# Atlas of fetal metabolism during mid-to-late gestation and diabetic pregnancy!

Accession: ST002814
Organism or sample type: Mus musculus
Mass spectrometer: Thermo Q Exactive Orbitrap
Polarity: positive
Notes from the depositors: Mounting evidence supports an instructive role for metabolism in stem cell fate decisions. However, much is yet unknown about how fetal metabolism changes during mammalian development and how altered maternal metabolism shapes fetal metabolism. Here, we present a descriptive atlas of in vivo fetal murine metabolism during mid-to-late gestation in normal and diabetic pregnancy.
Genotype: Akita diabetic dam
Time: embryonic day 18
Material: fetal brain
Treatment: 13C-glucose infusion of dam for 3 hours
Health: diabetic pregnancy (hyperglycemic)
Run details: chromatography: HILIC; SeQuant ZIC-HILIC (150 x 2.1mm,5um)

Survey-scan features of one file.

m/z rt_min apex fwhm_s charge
489.1138 8.35 5.9e6 19 1
173.0209 8.35 1.2e6 19 1
245.0606 8.35 1.2e6 16 1
176.0310 8.35 3.0e5 16 -
378.0701 8.35 2.1e5 22 1
184.0983 8.41 3.7e5 13 -
325.0425 8.51 6.4e5 19 1
450.0179 8.51 2.5e5 16 1
855.0649 8.51 2.0e5 16 1
428.0359 8.56 5.6e6 19 1
608.0878 8.56 1.2e6 19 1
192.0322 8.56 1.2e6 19 1
231.0972 8.56 6.4e5 19 1
625.1143 8.56 4.4e5 19 1
204.0864 8.56 3.1e5 16 1
195.0424 8.56 2.2e5 19 -
126.1026 8.62 7.5e5 25 1
191.0660 8.62 2.6e5 16 -
569.0548 8.67 4.1e5 16 1
400.1445 8.72 3.5e5 31 -
710.0735 8.72 2.1e5 16 1
164.0081 8.78 2.9e5 41 -
325.0917 8.78 2.2e5 22 1
142.0263 8.83 1.6e7 25 1
283.0449 8.83 3.1e6 22 1
424.0637 8.83 1.4e6 19 1
565.0827 8.83 6.1e5 19 1
143.0296 8.83 3.3e5 25 -
706.1018 8.83 2.7e5 13 1
305.0268 8.83 2.1e5 22 -
276.1549 8.88 2.2e5 16 -
223.0743 8.93 1.0e6 19 1
353.1134 8.93 9.4e5 22 1
118.0864 8.93 6.8e5 12 -
234.0767 8.93 3.9e5 19 1
268.1021 8.99 4.7e5 19 1
338.0756 8.99 2.7e5 15 1
203.0524 9.03 7.1e6 22 1
383.1151 9.03 1.1e6 19 1
219.0262 9.03 4.3e5 22 1
324.0584 9.03 2.9e5 22 1
244.0788 9.09 1.7e6 22 1
171.1126 9.09 1.4e6 85 1
120.0656 9.09 3.9e5 31 1
402.0553 9.09 2.7e5 19 1
256.1022 9.09 2.1e5 19 1
212.0947 9.14 2.0e7 142 1
198.0971 9.14 3.7e6 19 1
279.0470 9.14 3.1e5 13 -
447.0667 9.19 1.1e6 19 1
194.0844 9.19 3.9e5 231 -
278.0630 9.19 3.2e5 25 1
239.1386 9.24 3.6e5 501 -
243.0261 9.24 3.4e5 22 1
283.0184 9.24 2.6e5 22 1
261.0366 9.30 6.5e5 19 1
273.0365 9.30 3.0e5 16 1
104.1073 9.35 1.6e6 10 -
205.1546 9.35 4.2e5 22 1
337.1710 9.40 2.3e5 19 1
291.1294 9.46 2.6e5 19 -
584.0878 9.51 2.5e5 16 1
104.1073 9.56 1.5e7 13 1
422.0351 9.56 4.7e5 20 1
508.0022 9.62 1.6e6 20 1
105.1106 9.62 8.6e5 23 1
364.0644 9.62 6.9e5 17 1
427.0943 9.62 6.5e5 20 1
570.9980 9.62 3.0e5 26 1
104.1074 9.67 1.2e7 20 1
175.1440 9.67 1.5e6 23 1
278.0630 9.74 1.0e6 20 1
261.0365 9.74 6.3e5 20 1
225.0155 9.74 3.1e5 20 1
243.0261 9.74 2.8e5 20 1
283.0184 9.74 2.6e5 20 1
366.1499 9.84 1.6e6 16 1
118.0864 9.84 7.1e5 823 -
243.0737 9.84 4.5e5 33 -
305.0972 9.89 1.4e7 16 1
631.1693 9.89 2.8e6 13 1
327.0792 9.89 1.9e6 19 1
148.0603 9.89 1.1e6 19 1
408.1604 9.89 1.1e6 19 1
609.1875 9.89 5.0e5 13 1
343.0531 9.89 4.1e5 26 1
475.2026 9.89 2.4e5 22 1
336.1394 9.89 2.2e5 19 1
626.2140 9.89 2.1e5 13 1
350.1550 9.95 5.1e5 19 1
203.1501 10.00 1.4e6 23 1
613.1582 10.22 5.7e6 20 1
307.0827 10.22 1.4e6 14 2
635.1407 10.22 6.1e5 20 1
234.0767 10.28 3.6e5 427 1
100.1125 10.28 2.3e5 34 1
263.0869 10.39 2.2e5 18 1
112.0872 10.39 2.1e5 59 -
444.0307 10.63 5.3e5 24 1
189.1596 10.68 3.4e6 24 1
215.0158 10.74 2.5e5 21 -
191.1388 10.86 3.6e5 21 1
133.0971 11.03 5.1e6 25 1
116.0708 11.03 1.2e6 25 1
115.0868 11.03 4.5e5 25 1
134.1004 11.03 4.3e5 25 -
189.1344 11.27 2.9e5 24 1
161.1283 11.38 2.2e6 24 1
251.1597 11.91 4.7e5 24 1
137.0709 11.91 3.6e5 17 1
246.1808 12.03 2.1e6 23 1
147.1126 12.08 3.7e7 17 1
358.1998 12.08 2.1e6 23 1
169.0945 12.08 1.6e6 20 -
293.2177 12.08 1.5e6 16 1
191.0764 12.08 3.6e5 23 1
315.1996 12.08 3.4e5 16 1
130.0862 12.14 2.1e6 20 1
147.1325 12.14 3.7e5 19 1
147.0646 12.14 3.2e5 23 1
147.1593 12.14 2.8e5 23 1
148.1097 12.14 2.8e5 23 1
147.1188 12.14 2.4e5 26 -
147.1067 12.14 2.2e5 26 -
191.1023 12.14 2.1e5 26 1
322.0761 12.34 1.1e7 19 1
468.1815 12.34 3.2e6 15 1
665.1273 12.34 1.1e6 16 1
660.1717 12.34 4.4e5 16 1
360.0319 12.34 4.2e5 16 1
304.0656 12.34 3.9e5 19 1
425.1392 12.34 2.8e5 16 1
344.0580 12.40 2.2e6 19 1
555.1457 12.40 3.3e5 16 1
175.0562 12.55 2.5e5 16 1
175.1187 12.61 3.1e7 30 1
176.1163 12.61 4.6e5 30 1
386.2058 12.61 2.2e5 26 1
197.1007 12.66 3.4e5 27 1
175.1108 12.66 2.2e5 33 -
175.1267 12.66 2.0e5 30 -
175.1445 12.72 2.3e5 30 1
175.1796 12.72 2.1e5 33 1
189.1344 13.12 2.5e6 28 1
257.9323 13.82 2.2e5 28 -
104.0709 14.12 5.2e5 227 -
234.9174 16.56 4.7e5 31 1
274.9096 16.56 2.9e5 28 1
318.8994 16.56 2.7e5 28 1
168.9458 16.61 1.0e6 34 1
296.9175 16.61 2.9e5 31 1
128.9534 16.68 1.8e6 24 1
250.8911 16.79 2.0e5 17 -
144.9273 16.84 1.9e6 20 1
184.9197 16.84 4.7e5 17 -
200.8936 16.90 4.3e5 24 -
94.9300 16.96 1.2e6 10 -
78.9562 16.96 5.4e5 35 -
160.9011 17.02 2.6e6 28 1
216.8674 17.02 3.8e5 31 -
138.9193 17.07 5.1e5 24 -
176.8751 17.13 3.4e6 24 1
94.9300 17.13 2.0e6 17 -
250.0505 17.13 1.2e6 58 1
96.9281 17.13 3.3e5 24 -
276.8310 17.13 2.9e5 21 -
149.1171 17.54 4.8e5 141 -
276.1953 22.91 8.3e5 23 1
234.0767 22.91 4.5e5 41 -
279.1585 22.91 2.4e5 23 1
228.1955 22.97 2.7e5 24 1
237.1957 23.02 2.0e5 24 1
202.1799 23.20 5.4e5 38 1
274.2734 23.20 3.9e5 17 1
246.2423 23.20 2.6e5 17 1
